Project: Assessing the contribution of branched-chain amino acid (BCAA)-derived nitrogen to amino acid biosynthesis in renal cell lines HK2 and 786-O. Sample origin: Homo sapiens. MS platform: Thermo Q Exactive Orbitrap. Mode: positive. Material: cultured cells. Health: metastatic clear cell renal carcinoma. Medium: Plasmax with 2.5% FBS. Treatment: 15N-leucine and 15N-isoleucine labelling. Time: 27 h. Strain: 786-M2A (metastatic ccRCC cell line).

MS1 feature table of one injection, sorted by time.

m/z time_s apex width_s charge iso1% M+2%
618.766 1063 1.7e5 8 - - -
436.827 1063 1.4e5 9 - - -
578.747 1063 1.2e5 9 - - -
649.822 1063 1.1e5 13 - - -
558.829 1065 9.6e5 12 1 7 16
412.847 1065 9.2e5 13 - - -
496.829 1065 8.8e5 12 - - -
580.811 1065 7.6e5 13 - - -
602.793 1065 5.4e5 10 - - -
240.885 1065 3.9e5 12 - - -
388.802 1065 3.8e5 12 - - -
642.811 1065 3.6e5 12 - - -
428.795 1065 3.6e5 10 - - -
324.859 1065 3.5e5 17 - - -
346.849 1065 2.7e5 10 - - -
284.837 1065 2.7e5 13 - - -
472.785 1065 2.5e5 8 - - -
534.785 1065 2.2e5 9 - - -
680.767 1065 2.1e5 9 - - -
450.803 1065 2.1e5 12 - - -
556.767 1065 1.5e5 8 - - -
640.748 1065 1.5e5 9 - - -
498.828 1065 1.4e5 12 - - -
442.836 1065 1.4e5 4 - - -
185.953 1065 1.1e5 10 - - -
390.800 1065 1.1e5 9 - - -
328.865 1066 1.1e6 13 - - -
322.831 1066 8.0e5 12 - - -
96.927 1066 3.6e5 17 - - -
80.954 1066 3.4e5 19 - - -
574.803 1066 3.1e5 10 - - -
596.784 1066 2.9e5 12 - - -
428.821 1066 2.5e5 10 - - -
474.847 1066 2.2e5 10 - - -
512.803 1066 2.2e5 12 - - -
324.829 1066 2.1e5 9 - - -
534.758 1066 1.7e5 8 - - -
144.914 1066 1.5e5 8 - - -
144.880 1066 1.3e5 13 - - -
243.119 1066 1.2e5 24 - - -
